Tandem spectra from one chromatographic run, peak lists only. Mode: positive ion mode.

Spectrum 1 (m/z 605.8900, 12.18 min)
**≤ 10 %** 198.0157
**10–50 %** 130.0131,158.9983,174.9872,218.9750,228.0025,242.9753,267.0248,325.1183,334.0107,337.0084,352.2823,395.2950,446.9867,448.0014,497.4180,535.4981,576.0856,602.7338
**> 50 %** 200.9943,226.9975,266.0165

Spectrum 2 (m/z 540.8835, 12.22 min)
**10–50 %** 135.0303,159.0004,165.1178,193.1313,198.0120,201.9965,227.0004,228.9991,243.9897,266.0165,267.0250,269.0519,271.0340,311.9911,312.1516,387.0177,461.7140,467.2133,473.3382,480.4231
**> 50 %** 130.0157,200.9950

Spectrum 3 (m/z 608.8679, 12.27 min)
**10–50 %** 158.9959,202.9924,226.9945,242.9734,266.0133,267.0124,271.0302,294.9870,334.0234,339.0403,378.9779,383.9971,403.0469,407.0046,431.0151,447.9852,470.0183,472.9866,606.3994
**> 50 %** 200.9893,336.9935,404.9938

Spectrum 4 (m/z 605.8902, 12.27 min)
**10–50 %** 130.0109,150.1550,158.9964,198.0118,200.9916,227.9988,299.2492,301.2599,310.9862,320.2255,336.9923,342.3358,352.9706,362.9979,378.0992,378.9705,379.2495,420.9637,422.3738,602.5823
**> 50 %** 226.9964,266.0123

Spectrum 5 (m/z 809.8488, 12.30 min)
**10–50 %** 91.9927,158.9869,227.9948,228.9816,266.0019,336.9774,362.9840,402.0055,430.9781,470.0114,470.9989,472.9813,498.9739,540.9854,568.9743,583.9746,624.9512,634.9830,715.0316,743.4467
**> 50 %** 150.1516,226.9866

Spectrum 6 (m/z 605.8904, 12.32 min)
**10–50 %** 107.9780,130.0025,130.0305,158.9818,175.9683,197.9896,198.9723,227.9770,243.9668,254.1431,295.9682,300.9297,362.9572,366.9305,430.9536,434.9625,469.9811,487.4734,520.6748
**> 50 %** 200.9751,226.9755,265.9886

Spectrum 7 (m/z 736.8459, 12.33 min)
**≤ 10 %** 228.9707,260.2410,348.2264,469.9684,493.1371,600.8925,703.8927,703.9587,704.9149
**10–50 %** 158.9737,227.9669,363.9506,431.9560,464.8617,498.9341,566.9320,634.9155,635.9335,702.9188
**> 50 %** 226.9653,362.9468,430.9446

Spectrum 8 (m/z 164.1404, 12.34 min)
**≤ 10 %** 103.0630,106.0770,106.9109,108.0827,120.0891,121.0969,122.0993,132.0868,135.0031,150.1378
**10–50 %** 134.1047,136.1156,146.1009,148.1210,149.1295
**> 50 %** 135.1133

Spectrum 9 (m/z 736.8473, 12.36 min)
**10–50 %** 158.9636,216.9354,227.0014,227.9686,230.9678,231.0525,294.9454,295.0255,362.9322,422.8975,461.2739,479.3272,532.9122,560.8727,566.9019,582.8696,634.9594,702.5618
**> 50 %** 226.9573,430.9236,498.9132,634.8950

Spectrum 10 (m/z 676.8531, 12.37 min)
**10–50 %** 65.9275,200.9602,242.9324,244.9381,265.9654,289.1547,306.3028,311.0127,362.9331,363.0052,401.9533,402.9458,404.9243,405.9328,447.9253,465.2234,472.9210,515.9249,583.8784,650.8499
**> 50 %** 226.9546,336.9346

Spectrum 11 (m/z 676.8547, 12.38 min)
**10–50 %** 158.9613,200.9543,226.9508,265.9675,268.9583,270.9825,338.9705,362.9235,362.9635,381.1973,404.9150,405.9099,430.9123,469.9263,472.9006,473.9277,491.9041,517.9293,534.2757,540.8900
**> 50 %** 336.9273,401.9346

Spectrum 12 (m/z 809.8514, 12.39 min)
**10–50 %** 135.0962,150.1574,150.1794,158.9625,177.0439,214.9947,242.9262,265.9623,266.9697,323.0254,333.9460,351.1852,401.9369,404.9196,430.9128,469.9288,472.9139,500.9099,604.5377,651.8841
**> 50 %** 150.1260,226.9496

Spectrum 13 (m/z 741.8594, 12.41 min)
**10–50 %** 130.0005,132.9971,158.9803,197.9971,200.9708,242.9511,265.9883,294.9718,336.9602,352.9394,362.9656,366.9593,370.9045,401.9819,404.9919,430.9629,437.0260,463.4048,498.9591,566.9572,739.7114
**> 50 %** 226.9754

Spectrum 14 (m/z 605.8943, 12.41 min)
**10–50 %** 106.9624,129.9996,158.9845,197.9934,240.0767,245.0986,268.9861,276.9403,300.0141,300.9422,303.0417,310.9612,334.9647,336.9557,351.0126,353.2195,430.9641,603.4801,603.6317
**> 50 %** 200.9703,226.9784,265.9878

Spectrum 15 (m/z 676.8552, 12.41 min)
**10–50 %** 158.9760,200.9732,228.9797,242.9483,271.0043,294.9731,336.9630,378.9629,401.9911,404.9576,446.9290,469.9761,472.9576,473.9830,498.9591,502.9326,514.9297,605.9567
**> 50 %** 226.9757,265.9872,362.9623,430.9594

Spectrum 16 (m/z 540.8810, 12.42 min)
**≤ 10 %** 130.0009,198.9953,201.9728,222.0013,227.9768,265.9864,294.9747,306.1192,338.1706,371.2573,493.3156,538.6644
**10–50 %** 158.9814,174.9498,197.9935,226.9742,239.9904,267.0039,298.9430,336.9660,370.1996
**> 50 %** 200.9723

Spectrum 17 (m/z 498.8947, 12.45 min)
**≤ 10 %** 159.9792,227.0992,227.9680,230.9442,294.9539,295.9628,366.9248,459.2871
**10–50 %** 90.9808
**> 50 %** 158.9727,226.9644

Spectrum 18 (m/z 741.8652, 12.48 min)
**10–50 %** 90.9818,129.9886,158.9631,207.1058,225.0947,249.1571,265.9660,266.9700,289.1027,294.9375,295.9444,362.9256,379.9256,401.9355,404.9116,448.9203,469.9153,498.9231,540.8906,582.8602
**> 50 %** 200.9488,226.9514

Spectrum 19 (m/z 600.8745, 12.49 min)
**≤ 10 %** 284.9150,297.9679,331.2883,363.9377,379.9256,397.8805,431.9426,466.2198,504.8441
**10–50 %** 158.9641,200.9513,227.9583,256.9579,258.9044,260.8647,294.9433,294.9968,362.9289,498.8951,566.8945
**> 50 %** 226.9525,430.9170

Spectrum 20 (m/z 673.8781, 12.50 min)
**10–50 %** 136.1142,148.9339,158.9659,177.9860,197.9805,226.9948,227.9618,242.9225,294.9404,295.9410,302.9805,333.9543,336.9268,337.9249,404.9178,437.8831,441.9225,474.3217,557.8653
**> 50 %** 200.9523,226.9524,265.9633

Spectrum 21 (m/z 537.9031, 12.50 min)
**10–50 %** 123.0355,130.9719,130.9902,158.9618,197.9707,200.9501,242.9168,243.9415,245.1460,265.9620,269.9526,326.8980,362.9348,423.7956,437.1900,481.2997,535.1571,535.2216,535.3229,535.3551
**> 50 %** 129.9878,226.9500

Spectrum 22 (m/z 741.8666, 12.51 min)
**10–50 %** 129.9889,151.0789,158.9648,162.8584,266.0072,311.9279,333.9567,336.9278,362.9271,401.9352,404.9263,430.9118,472.9042,473.9014,498.8976,540.9045,566.8940,634.9642,641.1476,704.3444
**> 50 %** 226.9512,265.9637

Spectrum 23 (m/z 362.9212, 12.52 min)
**≤ 10 %** 227.9933,243.8421,358.9382
**10–50 %** 90.9790,158.9153,214.0454,230.0623,232.0618,240.0582,242.0550,249.1477,287.1601,361.0717
**> 50 %** 158.9646,226.9524

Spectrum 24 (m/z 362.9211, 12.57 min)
**≤ 10 %** 156.9495,159.9686,160.9716,214.0454,219.8465,227.9634,231.0577,240.0530,304.1906,344.2357,347.1702,347.8380
**10–50 %** 90.9762,226.9529,230.0562,232.0596,242.0690
**> 50 %** 158.9632

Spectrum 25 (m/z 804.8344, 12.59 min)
**≤ 10 %** 490.8958,533.0320,694.8584,765.0513,770.9362
**10–50 %** 158.9645,227.9600,294.9420,498.9009,530.8716,530.9250,532.8896,566.8962,567.8893,634.8834,636.9012,667.0542,702.8708,770.8590
**> 50 %** 226.9523,362.9232,430.9157

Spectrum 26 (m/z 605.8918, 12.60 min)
**10–50 %** 129.9896,175.1510,179.1375,197.9690,200.9506,224.9901,229.2913,239.9697,266.9591,294.9420,298.9305,319.2249,336.9779,363.9363,372.2949,430.9337,446.9067,447.8960,503.8740
**> 50 %** 158.9615,226.9534,265.9620

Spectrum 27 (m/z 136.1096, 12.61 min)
**≤ 10 %** 91.0539,92.0517,93.0597,93.0706,94.0713,96.0819,107.0700,110.0655,115.0545,118.0657,119.0677,119.0875,123.1061,132.0789,133.0894,134.1200
**10–50 %** 106.0665,122.0926,134.0967
**> 50 %** 120.0807,121.0886,136.1121

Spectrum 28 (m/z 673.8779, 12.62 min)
**10–50 %** 139.0930,158.9633,174.9483,192.9966,200.9515,227.9552,242.9323,268.9398,294.9386,309.0206,317.1375,333.9487,335.9557,336.9278,362.9294,401.9490,419.2721,502.8916,515.1767,608.8148
**> 50 %** 226.9503,265.9622

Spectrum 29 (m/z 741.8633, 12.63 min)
**10–50 %** 158.9646,159.9682,200.9510,242.1078,242.9229,266.9720,274.0686,301.2093,317.9177,324.9576,336.9352,362.9280,401.9400,404.9195,465.2113,469.9174,471.9233,498.9317,528.0673,609.3649
**> 50 %** 226.9516,265.9614

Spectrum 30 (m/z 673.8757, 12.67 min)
**10–50 %** 122.9295,129.9921,132.8829,174.9324,200.9485,261.1154,294.9419,334.9823,335.2629,336.9291,362.9192,393.3359,401.9518,404.9175,426.3188,437.8899,472.2130,643.1847,670.4354
**> 50 %** 158.9647,226.9546,265.9653

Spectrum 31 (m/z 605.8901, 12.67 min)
**≤ 10 %** 135.0088,603.3858,603.4296
**10–50 %** 129.9861,130.9946,158.9658,198.9587,221.9762,228.9659,242.9322,243.9395,265.8578,266.9704,268.9365,272.9857,336.9348,373.9517,446.9195,518.5973
**> 50 %** 200.9542,226.9491,265.9629

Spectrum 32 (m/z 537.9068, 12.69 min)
**≤ 10 %** 283.8509,493.5184
**10–50 %** 90.9893,130.9855,156.1302,158.9629,175.1483,197.9726,226.9509,243.9383,248.9371,265.9651,281.3116,282.2838,298.9305,331.1508,390.9829,409.2345,535.3293,535.8199
**> 50 %** 129.9871,200.9535

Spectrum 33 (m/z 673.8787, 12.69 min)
**10–50 %** 129.9898,158.9650,231.0516,266.9720,268.9365,268.9706,333.0146,336.9241,362.9286,378.8903,379.9152,399.0045,401.9412,404.9379,430.9185,447.9054,491.8971,572.8942,672.2866
**> 50 %** 200.9515,226.9518,265.9631

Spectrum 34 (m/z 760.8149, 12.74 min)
**10–50 %** 158.9648,216.9239,218.9220,281.9410,295.9579,340.0205,352.9015,353.9144,362.9342,404.9089,406.1201,420.8578,420.8900,430.9196,434.8922,472.9094,498.9149,517.4150,608.9435,660.8566,673.8768
**> 50 %** 226.9521

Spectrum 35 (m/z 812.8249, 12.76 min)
**10–50 %** 158.9729,226.9521,265.9654,294.9422,336.9207,362.9226,372.9669,401.9384,430.9187,469.9282,472.8915,498.9023,537.9164,540.8965,583.8930,605.8992,608.8802,621.3811,652.8661,676.8040,702.8814
**> 50 %** 150.1278

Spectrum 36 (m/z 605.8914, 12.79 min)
**≤ 10 %** 107.9708,163.0334,207.9541,221.9760,252.9693,294.9449,310.9406,323.1374,336.9134,390.2629,404.1851,474.8718
**10–50 %** 129.9880,197.9716,200.9536,243.9475,301.2090,306.2452,336.9371,467.2049
**> 50 %** 226.9530,265.9622

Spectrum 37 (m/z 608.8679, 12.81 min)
**≤ 10 %** 106.9475,116.0556,158.9617,197.9759,207.0940,228.9567,230.0572,268.9428,270.9898,281.0044,283.3111,294.9382,473.9224,475.1363
**10–50 %** 129.9895,134.9971,201.9623,265.9671,336.9286,362.9196
**> 50 %** 200.9519,226.9514

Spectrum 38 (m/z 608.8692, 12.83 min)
**10–50 %** 90.9778,129.9874,135.0087,158.9645,200.9503,201.9509,226.9494,242.9230,243.9349,265.9631,266.9685,341.1736,362.9250,392.9211,402.9415,404.9228,406.9584,469.9187,470.9245,576.8925,606.3954
**> 50 %** 336.9253

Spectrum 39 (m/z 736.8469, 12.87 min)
**≤ 10 %** 174.9374,431.9105,487.4791,490.8685,529.8195,534.1987,567.8788,634.8862,703.8547,707.4838
**10–50 %** 158.9626,227.9578,294.9392,362.9293,363.9281,498.9084,566.8930,601.1235,635.8820,702.8696
**> 50 %** 226.9518,430.9185

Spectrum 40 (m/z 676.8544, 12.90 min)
**10–50 %** 129.9895,158.9636,158.9877,197.9826,226.9762,242.9287,244.9367,362.9300,379.9208,401.9329,430.9156,447.8993,469.9367,472.9062,473.9262,498.9234,643.3148
**> 50 %** 200.9563,226.9504,265.9606,336.9273,404.9089

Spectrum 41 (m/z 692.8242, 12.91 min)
**10–50 %** 158.9657,200.9562,216.9219,228.9745,242.9290,265.9579,266.9618,294.9380,301.2191,309.1180,336.9286,337.9460,341.9752,352.9074,420.8922,422.8937,431.9208,437.1523,473.9219,533.3817,691.1790
**> 50 %** 226.9536

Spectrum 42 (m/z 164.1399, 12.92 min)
**≤ 10 %** 91.0527,135.8794,161.1178
**10–50 %** 93.0701,104.0489,120.0809,121.0907,135.1658,136.1072,146.1463,148.1132,149.1195,150.1197,164.1420
**> 50 %** 134.0967,135.1046

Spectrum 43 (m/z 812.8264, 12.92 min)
**10–50 %** 242.9348,243.9347,265.9637,266.9661,294.9401,333.9479,362.9268,378.9040,378.9360,401.9440,404.9202,498.9090,540.8925,566.8830,608.8895,651.9058,702.8874,719.8339
**> 50 %** 150.1291,226.9498,430.9134,472.9073

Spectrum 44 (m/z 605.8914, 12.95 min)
**≤ 10 %** 266.9616,268.9669,294.9378,366.9012,370.8629,472.2940,570.2427
**10–50 %** 129.9896,158.9670,197.9741,216.9154,226.9520,227.9486,242.9273,265.9318,265.9635,285.1561,315.2222,434.8997,447.9117,603.3845
**> 50 %** 200.9525

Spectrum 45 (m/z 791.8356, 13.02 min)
**10–50 %** 108.9592,129.9849,158.9624,227.9552,234.8967,336.9220,362.9286,364.3681,404.9172,430.9093,432.9206,472.9060,474.9054,498.9079,517.8935,540.9025,586.9425,605.9190,678.5793,742.8627,770.8674
**> 50 %** 226.9499

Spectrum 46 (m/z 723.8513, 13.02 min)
**10–50 %** 158.9642,227.9545,242.9253,265.9576,294.9448,297.1669,336.9342,362.9295,401.9490,430.9126,430.9695,469.9194,484.0920,540.8965,559.8958,608.8982,609.8994,676.8687,678.8801,683.6019,685.4431
**> 50 %** 226.9516

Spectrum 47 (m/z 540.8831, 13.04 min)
**10–50 %** 90.9795,129.9904,133.9836,135.0061,136.9974,159.9658,170.9615,179.8008,197.9725,242.9283,243.9437,246.9025,265.9684,301.1426,329.1749,336.9288,538.4058,539.2836,539.3714
**> 50 %** 158.9664,200.9529,226.9521

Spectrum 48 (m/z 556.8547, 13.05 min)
**≤ 10 %** 230.9268,554.3807,555.3090
**10–50 %** 135.0038,140.9553,158.9641,159.9702,181.0813,200.9529,201.9561,217.9230,218.9213,228.9592,268.9519,298.9084,336.9208,351.1183,362.9145,366.9140,490.3255
**> 50 %** 216.9235,226.9525

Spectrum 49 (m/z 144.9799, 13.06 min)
**≤ 10 %** 121.9865,122.9684
**10–50 %** 103.9549,105.0377,123.9643,131.9635,133.9601,134.0988
**> 50 %** 121.9660

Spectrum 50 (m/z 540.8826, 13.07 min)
**≤ 10 %** 90.9795,129.9869,132.9880,135.0001,173.0864,186.9694,197.9753,198.9777,228.9544,231.0962,242.9234,263.9748,265.9737,294.9306,337.0753,374.9594,378.8890
**10–50 %** 158.9618,201.9561,539.3528
**> 50 %** 200.9522,226.9502

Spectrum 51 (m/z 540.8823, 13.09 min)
**≤ 10 %** 90.9776,106.9507,129.9961,227.9513,265.9671,266.9678,268.9257,270.9694,278.1849,334.9811,336.9254,362.9322,475.3358,484.3369,538.5441,538.5811
**10–50 %** 135.0050,158.9588,201.9605,226.9511,242.9282
**> 50 %** 200.9524

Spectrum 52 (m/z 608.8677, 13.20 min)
**≤ 10 %** 56.9689,163.1390,201.9678,227.9639,244.9477,268.9604,294.9609,306.9208,308.9043,311.9448,336.9816,362.9424,378.9410,444.8843,490.2921,543.7657,582.3632
**10–50 %** 158.9737,242.9396,336.9469
**> 50 %** 200.9638,226.9648

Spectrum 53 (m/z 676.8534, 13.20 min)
**≤ 10 %** 243.9578,260.9174,296.9576,310.9402,378.9314,381.1381,430.9403,431.9555,442.9058,446.9984,474.9284,534.8638
**10–50 %** 158.9715,242.9373,268.9559,294.9651,336.9490,362.9481,446.9263,498.9319
**> 50 %** 200.9633,226.9633

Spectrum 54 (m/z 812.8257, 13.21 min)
**10–50 %** 108.9572,135.0578,158.9700,242.9420,294.9615,378.9187,406.9691,430.9441,474.9579,541.9276,566.9292,608.9179,609.9020,610.9271,612.8964,676.9064,718.9058
**> 50 %** 226.9662,362.9479,472.9271,498.9442,540.9227

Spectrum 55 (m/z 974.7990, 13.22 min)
**≤ 10 %** 84.9328,242.9679,243.9677,333.2625,363.9948,364.9973,635.9871,838.9932
**10–50 %** 158.9866,432.9906,498.9886,499.0586,499.9846,560.9655,567.9942,634.9967,702.9935,906.9755
**> 50 %** 226.9900,362.9895,430.9904,566.9866

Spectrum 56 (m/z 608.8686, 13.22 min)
**≤ 10 %** 106.9777,123.9494,158.9923,201.9957,202.9957,242.9650,243.9833,253.1570,268.9777,304.9495,315.0030,362.9890,370.2623,379.0111,446.9469,481.2917,545.3494,590.1240
**10–50 %** 226.9877,288.9724
**> 50 %** 200.9856,336.9836

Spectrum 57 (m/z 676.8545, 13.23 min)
**≤ 10 %** 135.0242,178.1243,201.9837,227.9979,294.9897,304.9634,305.2728,306.9465,424.9644,472.9401,610.9455
**10–50 %** 158.9908,226.9897,242.9688,288.9705,362.9926,378.9587,404.9814,430.9981,514.9637
**> 50 %** 200.9838,336.9836

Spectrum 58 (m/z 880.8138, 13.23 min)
**10–50 %** 158.9921,159.9947,288.9676,294.9835,336.9958,354.0029,362.9844,364.1066,430.9975,471.0375,472.9811,473.9992,476.9785,539.9432,540.9816,566.9771,578.3758,608.9727,634.1713,702.9821,852.9704
**> 50 %** 226.9917

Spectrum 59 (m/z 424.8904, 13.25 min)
**≤ 10 %** 120.1037,188.1377,195.0662,221.9615,224.9188,234.1241,250.9715,262.9394,310.3393,316.9412,350.9409,362.9547,382.2899,384.2732
**10–50 %** 90.9859,158.9797,214.9458,220.9976,237.8972,288.9583,336.2946
**> 50 %** 220.9596

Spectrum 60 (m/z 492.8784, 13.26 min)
**≤ 10 %** 90.9877,200.9743,203.9322,214.9662,226.9809,242.9739,262.9574,282.9503,286.9380,300.9447,326.9042,329.0561,357.1877,362.2308,376.9191,415.2798,428.9289,462.9074
**10–50 %** 158.9814,350.9291
**> 50 %** 220.9584,288.9532

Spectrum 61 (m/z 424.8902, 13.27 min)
**≤ 10 %** 90.9771,158.9240,158.9566,186.9167,206.9378,214.9218,221.0295,222.9331,300.9098,312.8925,336.8581,369.2107,398.9217,423.2389,423.3167
**10–50 %** 152.9473,221.9341,232.9290,246.9232,288.9188,351.9299
**> 50 %** 220.9332

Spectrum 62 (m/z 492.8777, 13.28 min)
**≤ 10 %** 158.9215,221.9369,238.9398,278.9111,300.9159,304.9035,317.8720,326.9383,345.8668,370.8875
**10–50 %** 158.9639,221.1123,221.9323,266.9243,288.9210,290.9235,344.8867,350.8826,389.2187,418.8844,491.2974
**> 50 %** 220.9320

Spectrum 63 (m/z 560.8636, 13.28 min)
**≤ 10 %** 106.9488,158.9577,159.9669,200.9495,222.9302,274.9005,278.8945,290.9303,300.9132,328.8447,362.8899,369.9032,397.1825,448.8361,461.8737,463.2520,525.8105
**10–50 %** 220.9320,226.9578,289.9277,350.8790
**> 50 %** 288.9215

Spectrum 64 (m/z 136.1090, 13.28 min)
**≤ 10 %** 108.0755
**10–50 %** 106.0651,107.0744,122.0738,134.0958,136.1108
**> 50 %** 120.0787,121.0878

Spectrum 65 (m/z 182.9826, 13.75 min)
**≤ 10 %** 116.9713,127.1277
**10–50 %** 96.9726,102.9329,105.9490,113.9633,116.9313,118.9434,122.9530,126.9651,142.9537,150.9506,156.9796,158.9669,179.0058
**> 50 %** 101.9487

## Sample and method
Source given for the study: Scleractinia
MS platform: maXis
Preparation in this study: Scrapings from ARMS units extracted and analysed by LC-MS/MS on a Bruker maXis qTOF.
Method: maXis qTOF LC-MS
Setting: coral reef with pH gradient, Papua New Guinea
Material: ARMS unit scrapings
Data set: Papua New Guinea pH gradient ARMS
